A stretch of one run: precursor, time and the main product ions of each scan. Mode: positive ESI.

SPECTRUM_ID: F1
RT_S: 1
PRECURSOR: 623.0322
Ion m/z|I(rel)
540.006|999
623.032|954
477.990|429
558.016|367
475.992|270
393.972|266
455.986|220
413.977|148
415.972|143
331.953|115
541.009|108
351.962|94
289.942|75
373.964|73
290.928|65
457.990|62
478.990|54
353.956|53
329.959|51
395.969|45
311.947|45
391.978|42
559.027|41
309.945|41
352.946|39
269.938|37
416.962|37
291.940|37
287.949|36
333.950|36
411.986|35

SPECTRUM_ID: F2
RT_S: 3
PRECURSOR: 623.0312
Ion m/z|I(rel)
540.005|999
623.030|974
477.990|443
558.018|353
393.970|247
475.996|203
455.986|199
415.969|154
413.975|151
541.005|127
331.957|126
351.958|102
289.946|74
457.985|67
478.990|60
287.948|56
291.941|54
333.947|51
204.973|51
353.958|50
416.952|48
269.937|48
559.022|47
373.963|45
395.964|43
290.925|41
309.951|41
391.978|39
125.992|38
311.949|38
494.006|35
411.976|34

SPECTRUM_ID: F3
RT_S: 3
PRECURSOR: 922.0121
Ion m/z|I(rel)
922.012|999
677.994|44

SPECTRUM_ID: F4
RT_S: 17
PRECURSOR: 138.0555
Ion m/z|I(rel)
138.057|999
119.036|185
110.034|134
95.060|130
96.053|60
121.062|57

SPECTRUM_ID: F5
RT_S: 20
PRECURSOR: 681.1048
Ion m/z|I(rel)
622.025|999
623.033|150
540.016|144
621.897|137
171.073|120
175.126|119
363.193|99
679.305|79
303.193|77
622.987|77
140.073|69
242.112|68
345.045|65
465.219|64
562.772|63
477.992|61
417.035|60
388.236|58
172.070|57
510.011|56
191.999|55
664.270|55
446.238|54
265.161|53
282.101|53
143.158|52
212.012|52
177.101|51
143.121|50
138.039|48
502.229|48
155.091|48
226.103|48
396.142|48
631.298|48
430.209|46

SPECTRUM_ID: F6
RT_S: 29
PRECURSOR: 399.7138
Ion m/z|I(rel)
226.119|999
158.094|822
141.105|791
175.120|649
155.087|569
374.217|486
286.155|466
200.106|439
229.130|416
269.164|413
169.100|355
187.104|302
328.145|267
127.077|222
287.170|220
283.144|210
141.069|208
268.147|208
243.156|204
112.088|202
159.086|197
230.137|196
253.086|194
275.177|194
175.049|193
116.074|190
143.085|190
129.068|179
227.127|179
257.133|179
244.156|176
388.269|176
186.129|174
367.177|174
243.136|166
286.125|166

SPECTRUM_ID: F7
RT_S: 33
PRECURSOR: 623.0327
Ion m/z|I(rel)
540.007|999
623.032|978
477.990|416
558.017|298
393.969|248
475.992|238
455.989|191
413.974|145
541.010|133
331.951|132
415.973|109
351.959|79
457.984|72
353.954|64
289.945|60
291.936|55
309.955|55
395.964|51
287.950|50
290.931|49
478.992|47
352.947|46
559.020|45
269.936|41
204.976|41
333.946|40
373.963|40
329.957|39
349.966|36
245.940|36
416.964|34
125.990|34

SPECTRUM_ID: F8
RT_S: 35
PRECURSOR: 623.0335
Ion m/z|I(rel)
540.006|999
623.030|831
477.990|406
558.017|351
475.995|259
393.973|245
455.988|208
413.981|174
331.955|164
415.974|161
541.011|106
351.958|93
289.943|88
373.963|69
457.978|63
478.980|60
290.929|54
291.943|53
395.963|52
309.952|50
329.955|47
292.926|45
333.948|44
352.946|44
559.022|43
416.973|41
269.939|40
476.995|38
353.956|36
125.991|35
267.933|35
354.946|35
393.914|34
245.934|33
349.964|33
494.007|33

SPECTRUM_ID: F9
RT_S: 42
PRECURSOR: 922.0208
Ion m/z|I(rel)
922.013|999
528.234|74
771.026|65
381.233|62
485.127|57
245.105|55
368.197|53
524.132|53

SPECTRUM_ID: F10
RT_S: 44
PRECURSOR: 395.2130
Ion m/z|I(rel)
143.120|999
171.117|258
175.121|163
158.091|123
356.152|116
390.210|108
242.140|97
229.132|95
143.082|86
272.159|81
286.150|73
116.072|71
303.182|68
246.129|65
173.089|64
181.066|61
117.052|60
372.234|60
388.224|59
311.142|57
243.153|55
388.194|54
373.173|52
312.127|51
228.102|50
269.088|50
371.178|49
230.117|45
374.201|44
144.117|44
248.123|44
133.093|42
182.122|42
216.096|42
186.121|40
328.153|40

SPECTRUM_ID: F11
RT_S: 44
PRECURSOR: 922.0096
Ion m/z|I(rel)
922.017|999
789.958|68
299.090|54
891.858|47
896.031|44
254.091|43
362.222|43

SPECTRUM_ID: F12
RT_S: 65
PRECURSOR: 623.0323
Ion m/z|I(rel)
540.006|999
623.031|916
477.988|407
558.017|341
475.993|241
393.970|237
455.987|231
415.969|179
413.974|159
331.957|136
541.011|128
289.941|115
351.961|106
353.955|59
373.967|57
290.926|56
559.015|50
395.966|49
269.934|47
125.991|45
478.992|45
333.946|40
292.924|38
352.942|35
411.978|35
457.988|34
274.930|32
204.975|31

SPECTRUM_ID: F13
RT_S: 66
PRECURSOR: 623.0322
Ion m/z|I(rel)
540.006|999
623.032|855
477.986|382
558.017|362
475.993|246
393.970|225
455.985|183
413.975|171
331.953|141
541.009|126
415.967|117
351.959|111
289.944|86
478.994|64
373.963|62
353.954|59
457.981|58
287.947|55
559.020|53
291.942|53
333.946|50
125.995|50
329.960|49
269.936|45
290.930|44
204.976|44
394.961|38
395.964|38
248.982|36
352.948|36
602.024|36
311.940|35
416.963|35
391.973|35
349.968|33
496.001|32

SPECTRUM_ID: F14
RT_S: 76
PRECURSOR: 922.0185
Ion m/z|I(rel)
922.013|999
209.037|46
642.866|41

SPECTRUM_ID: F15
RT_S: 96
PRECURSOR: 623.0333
Ion m/z|I(rel)
540.005|999
623.031|773
477.989|400
558.016|323
475.992|211
393.970|194
455.990|176
413.977|160
415.972|142
331.952|135
541.007|105
351.961|95
289.943|83
457.984|65
373.960|61
287.947|56
329.960|56
290.926|53
291.937|50
353.956|49
333.951|43
478.981|43
395.966|41
371.968|41
125.993|40
352.946|38
204.976|38
559.013|36
309.948|34
349.963|33
411.984|33
391.973|30
311.945|30
274.933|29
602.031|28
269.934|28

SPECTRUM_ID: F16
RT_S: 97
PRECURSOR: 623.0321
Ion m/z|I(rel)
540.006|999
623.033|940
477.989|380
558.019|361
455.986|236
475.994|233
393.971|216
413.977|177
415.971|138
541.011|115
331.955|104
351.959|102
289.943|67
457.983|64
395.967|63
329.961|56
290.929|54
291.941|54
373.961|54
353.951|52
478.983|50
311.949|46
414.971|45
269.941|43
125.994|42
333.950|40
349.964|40
352.942|39
287.948|38
274.932|36
559.014|34
285.953|33
292.928|33
309.951|32
354.935|32
494.004|30

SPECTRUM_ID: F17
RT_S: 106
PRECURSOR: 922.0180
Ion m/z|I(rel)
922.014|999
622.034|72
677.891|63

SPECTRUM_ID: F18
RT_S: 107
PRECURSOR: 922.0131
Ion m/z|I(rel)
922.019|999
301.133|75
789.964|51
565.994|47
357.919|45

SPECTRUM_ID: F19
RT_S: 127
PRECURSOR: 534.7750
Ion m/z|I(rel)
171.077|999
143.079|315
242.147|315
270.142|264
299.133|141
513.277|141
242.112|139
175.118|134
172.077|122
354.182|114
353.173|113
470.725|100
127.088|100
188.105|98
201.112|98
356.185|95
258.139|91
329.198|83
343.206|79
224.106|77
496.249|73
272.162|70
255.132|69
157.095|67
201.135|67
238.122|64
158.089|63
398.208|63
313.171|62
172.110|61
325.157|59
372.216|59
471.248|57
213.126|55
337.205|54
173.136|52

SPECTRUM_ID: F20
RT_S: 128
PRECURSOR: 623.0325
Ion m/z|I(rel)
540.005|999
623.032|887
558.015|391
477.991|391
455.988|217
475.990|214
393.971|211
413.973|150
415.969|150
331.954|141
351.960|122
541.007|120
414.232|100
289.942|83
457.985|67
395.967|66
373.965|63
478.986|55
155.084|54
353.952|52
559.020|45
125.993|44
333.948|43
226.120|43
411.981|42
290.929|41
274.933|41
416.962|41
287.948|41
349.965|39
168.002|38
311.953|38
371.970|37
204.975|36
244.163|36
248.977|35

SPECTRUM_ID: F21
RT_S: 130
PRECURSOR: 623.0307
Ion m/z|I(rel)
540.006|999
623.032|767
477.985|373
558.016|334
393.968|244
475.993|231
455.985|185
413.980|162
331.955|137
415.974|114
414.237|111
541.004|108
351.957|79
353.955|65
155.082|65
287.947|64
457.985|64
289.943|61
395.969|59
269.935|55
204.974|50
559.023|48
329.953|48
125.992|43
373.966|42
244.164|39
478.981|39
291.936|38
391.976|38
290.928|38
349.970|37
127.088|35
248.980|35
496.004|34
309.952|33
539.860|32

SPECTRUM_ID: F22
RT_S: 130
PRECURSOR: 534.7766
Ion m/z|I(rel)
171.077|999
270.144|508
242.151|346
143.082|258
513.280|167
255.145|157
353.185|152
188.106|132
371.189|125
496.264|124
470.747|115
172.085|110
175.119|108
299.108|104
514.278|103
399.218|100
299.135|99
370.207|99
471.259|93
327.172|90
329.200|90
398.201|85
129.103|84
343.189|72
400.197|68
255.125|66
416.226|65
343.140|62
272.168|60
383.191|59
157.099|58
471.730|55
129.066|51
299.181|50
195.094|49
518.215|49

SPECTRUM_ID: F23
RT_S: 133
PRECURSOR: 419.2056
Ion m/z|I(rel)
136.077|999
193.100|816
275.165|248
194.101|221
147.115|180
390.189|157
136.051|155
129.101|136
130.093|117
244.168|97
137.083|93
276.175|91
414.240|89
269.143|83
301.183|74
193.034|73
340.136|73
389.126|70
252.134|69
141.143|66
171.090|64
189.139|64
200.103|64
112.091|63
148.116|63
113.069|61
173.059|61
304.998|61
329.182|61
270.992|60
414.199|60
221.035|59
266.115|57
372.176|57
298.192|56
311.161|56

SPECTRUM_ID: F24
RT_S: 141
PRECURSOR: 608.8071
Ion m/z|I(rel)
317.180|999
276.099|309
318.185|281
382.207|190
299.172|179
446.212|171
354.210|166
418.211|153
318.150|148
333.117|127
344.161|113
445.229|111
354.177|104
130.089|100
549.254|94
388.214|89
547.247|89
230.107|85
147.116|84
304.098|84
446.173|84
262.097|81
437.193|81
455.232|79
138.060|76
297.148|76
169.104|76
447.219|75
519.258|74
336.204|71
331.132|69
540.260|66
129.102|64
206.066|64
171.076|62
326.178|61

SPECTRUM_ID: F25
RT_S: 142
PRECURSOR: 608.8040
Ion m/z|I(rel)
317.181|999
418.206|232
276.104|176
333.121|171
204.136|167
318.186|148
205.065|129
445.230|125
446.207|125
318.149|124
388.224|108
455.223|104
290.151|98
299.170|96
419.207|87
382.201|85
147.117|83
354.215|77
222.095|77
483.256|75
401.179|72
388.196|69
269.127|66
354.183|60
212.103|56
445.188|55
544.771|54
304.102|53
177.064|51
547.249|51
155.083|51
437.234|50
383.215|49
456.223|48
186.121|47
336.184|42

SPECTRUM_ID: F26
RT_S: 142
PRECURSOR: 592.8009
Ion m/z|I(rel)
301.185|999
255.112|633
358.207|409
273.116|366
302.185|243
204.135|212
256.118|179
258.144|175
371.159|142
129.068|140
499.218|125
429.236|122
386.209|120
197.128|117
216.099|116
145.064|113
171.082|112
412.210|111
255.050|101
344.157|100
242.151|97
198.083|95
169.139|93
171.115|89
237.091|85
341.176|85
230.156|83
487.240|76
387.213|76
315.151|75
326.146|73
439.232|72
457.244|70
340.187|67
242.116|66
155.081|65

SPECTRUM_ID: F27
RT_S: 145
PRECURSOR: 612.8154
Ion m/z|I(rel)
155.081|999
127.085|417
203.105|384
372.223|360
254.149|348
226.156|289
429.242|256
156.085|235
516.273|225
169.139|219
226.128|193
440.213|176
197.130|154
383.186|138
384.190|126
412.219|123
186.124|122
394.205|122
204.129|119
318.186|119
355.186|113
236.140|111
430.238|106
187.076|105
169.101|104
311.171|104
147.114|100
258.105|100
517.278|99
275.177|90
239.103|88
171.077|86
221.102|84
442.190|84
242.148|82
612.814|81

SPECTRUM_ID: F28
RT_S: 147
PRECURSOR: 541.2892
Ion m/z|I(rel)
226.118|999
269.163|336
155.083|307
528.283|262
255.146|249
354.174|240
169.097|228
312.164|197
141.103|188
297.190|187
297.158|168
238.118|160
227.121|153
283.143|150
529.299|138
400.225|131
115.090|128
383.205|123
382.209|115
329.195|102
127.086|100
325.188|96
355.170|83
226.083|82
198.131|77
270.165|71
326.173|71
295.135|67
340.160|66
155.117|64
201.123|63
243.135|63
210.129|61
453.248|61
330.135|61
257.122|60

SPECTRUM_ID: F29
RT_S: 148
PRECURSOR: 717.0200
Ion m/z|I(rel)
187.073|999
159.077|720
543.277|413
141.066|363
288.124|280
169.132|215
544.277|211
600.294|199
327.129|195
416.178|193
155.083|184
283.138|142
230.119|139
511.276|137
197.130|122
243.101|114
388.188|113
487.217|109
102.058|106
601.303|105
712.345|104
446.229|103
384.702|102
254.144|99
226.124|97
311.173|97
447.223|93
511.770|92
270.106|88
413.223|87
214.136|86
287.138|82
127.088|81
160.080|79
671.341|78
354.151|78

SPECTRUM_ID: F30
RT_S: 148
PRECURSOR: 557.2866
Ion m/z|I(rel)
232.142|999
226.118|649
155.084|539
141.102|507
169.099|430
127.085|420
532.248|322
368.226|299
254.146|261
311.209|251
283.136|218
255.144|211
175.122|209
354.217|201
347.166|185
158.095|172
169.077|170
215.119|170
198.124|167
297.191|160
330.146|149
382.181|140
157.099|138
495.293|131
479.726|128
479.240|120
325.191|117
396.231|116
554.295|113
129.099|112
426.216|111
227.117|110
532.170|107
233.143|107
273.121|105
339.209|101

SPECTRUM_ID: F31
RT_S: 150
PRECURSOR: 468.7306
Ion m/z|I(rel)
361.183|999
266.114|661
175.120|628
169.135|389
323.137|373
380.149|315
295.138|303
352.163|267
250.121|260
212.106|249
278.115|231
460.259|230
155.082|213
127.088|166
362.184|161
158.095|159
344.162|128
381.163|111
326.133|99
254.153|98
324.139|98
226.160|91
187.071|89
159.077|85
283.179|78
335.134|75
304.163|74
269.124|74
197.130|71
326.155|71
267.119|66
116.073|64
141.066|64
238.121|63
153.068|63
184.111|57

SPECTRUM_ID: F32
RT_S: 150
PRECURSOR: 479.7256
Ion m/z|I(rel)
171.079|999
175.120|619
120.082|572
442.239|471
177.103|441
143.082|352
479.724|260
361.185|222
112.087|200
380.158|200
295.134|195
443.235|194
155.082|188
352.162|185
254.114|163
426.224|161
323.128|158
425.219|158
442.191|158
279.132|157
272.117|156
226.120|155
369.198|155
255.147|150
205.096|145
266.113|134
460.249|131
318.147|130
159.079|128
312.189|127
284.117|127
278.118|125
169.139|119
169.124|119
319.149|107
201.075|104

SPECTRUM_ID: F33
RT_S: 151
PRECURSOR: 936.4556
Ion m/z|I(rel)
936.458|999
175.117|128
540.285|63
299.142|60
548.283|57
169.137|50
187.101|47
299.171|47
380.158|45
171.076|44
825.990|43
562.615|42
914.036|42
317.044|41
598.159|40
129.067|38
242.128|38
477.201|38
597.575|37
408.228|36
647.227|36
253.063|35
208.113|35
216.076|35
386.165|35
296.129|34
817.367|34
782.368|34
888.842|34

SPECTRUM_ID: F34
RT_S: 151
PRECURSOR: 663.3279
Ion m/z|I(rel)
428.179|999
155.083|745
127.087|569
242.111|523
410.165|472
400.178|432
299.144|290
224.100|282
392.158|271
657.369|249
570.336|224
281.121|220
187.075|203
171.073|190
175.117|182
429.163|181
663.330|176
371.150|167
185.095|160
214.117|158
382.174|157
157.103|149
331.125|142
256.092|139
401.180|135
353.154|135
325.150|128
172.109|126
343.160|110
553.292|110
274.101|109
243.116|108
313.104|106
143.079|98
400.140|97
326.136|97

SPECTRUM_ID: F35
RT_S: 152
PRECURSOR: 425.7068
Ion m/z|I(rel)
136.078|999
232.143|583
193.098|498
171.077|344
137.080|164
215.117|158
175.116|155
194.100|131
143.088|124
347.170|124
330.143|112
193.052|109
158.096|107
400.229|86
314.156|84
244.164|80
266.144|74
270.168|74
120.079|72
233.138|72
140.067|70
187.083|70
345.225|69
225.091|67
286.144|67
343.126|65
398.118|64
399.191|63
100.049|62
208.064|60
229.159|60
310.133|59
221.085|59
244.101|59
348.160|59
255.090|58

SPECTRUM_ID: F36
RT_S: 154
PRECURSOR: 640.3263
Ion m/z|I(rel)
554.306|999
187.071|410
226.119|332
313.112|262
555.310|241
155.083|214
331.129|198
475.766|192
497.285|189
242.114|183
159.078|175
313.152|168
274.100|149
352.163|147
627.282|145
475.253|141
297.147|134
481.202|126
256.093|124
453.248|118
540.270|116
609.270|116
441.201|114
423.197|113
272.167|111
141.070|110
556.237|105
396.212|104
499.203|103
354.166|100
454.195|94
169.101|92
283.135|91
498.289|89
329.194|85
640.332|85

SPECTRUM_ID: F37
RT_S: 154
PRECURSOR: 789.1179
Ion m/z|I(rel)
127.087|999
155.082|888
491.262|535
683.381|515
596.348|450
299.130|378
491.773|301
171.075|280
300.111|253
325.150|243
329.196|222
270.165|215
539.325|214
250.123|201
156.080|192
268.124|188
422.200|177
684.394|177
188.100|157
535.242|132
597.361|129
599.215|129
272.167|112
596.265|111
329.160|110
492.255|106
685.391|99
482.734|99
786.386|96
423.225|93
592.288|91
536.237|91
491.728|89
770.826|89
641.314|88
269.127|86

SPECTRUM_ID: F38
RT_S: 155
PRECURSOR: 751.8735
Ion m/z|I(rel)
556.227|999
722.394|880
751.866|866
226.119|809
499.211|795
538.224|715
313.147|701
481.209|631
329.194|577
723.398|539
370.172|539
554.307|526
724.328|517
497.281|459
272.171|458
242.115|440
187.071|437
313.121|410
528.244|396
451.225|378
722.317|378
586.822|373
352.159|354
155.081|353
587.321|337
557.225|299
159.072|285
331.120|282
471.229|278
412.189|273
500.222|273
169.097|265
295.143|257
285.159|256
224.112|248
725.345|246

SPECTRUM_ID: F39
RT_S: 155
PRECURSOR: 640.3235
Ion m/z|I(rel)
554.306|999
187.073|567
313.117|505
555.306|342
159.077|302
297.159|292
256.096|292
352.151|239
242.111|230
627.280|228
169.096|222
141.101|213
499.215|206
497.294|205
226.117|199
188.074|160
255.138|159
640.333|156
274.099|155
353.160|153
354.178|150
471.234|136
556.287|134
286.102|133
115.089|131
298.149|131
127.086|130
257.097|127
396.216|127
238.083|125
227.131|119
331.120|119
283.138|118
303.120|116
482.202|115
441.211|115

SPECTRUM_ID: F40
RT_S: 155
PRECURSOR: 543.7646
Ion m/z|I(rel)
177.103|999
171.076|618
120.081|586
301.188|409
526.297|399
242.111|350
441.717|350
143.081|348
244.165|336
357.139|248
442.216|212
178.108|171
527.306|141
414.161|129
469.269|122
301.146|101
147.112|99
129.104|96
243.109|91
226.126|90
470.259|85
469.201|82
169.106|81
130.085|80
527.273|79
372.231|79
155.083|78
205.094|74
214.114|74
215.109|74
177.069|73
172.080|72
339.148|69
323.142|68
424.188|66
302.190|65

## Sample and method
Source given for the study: animalia
Mass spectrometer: maXis
Preparation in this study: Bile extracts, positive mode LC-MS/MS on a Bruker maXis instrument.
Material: bile
Method: positive mode LC-MS/MS, maXis
Project: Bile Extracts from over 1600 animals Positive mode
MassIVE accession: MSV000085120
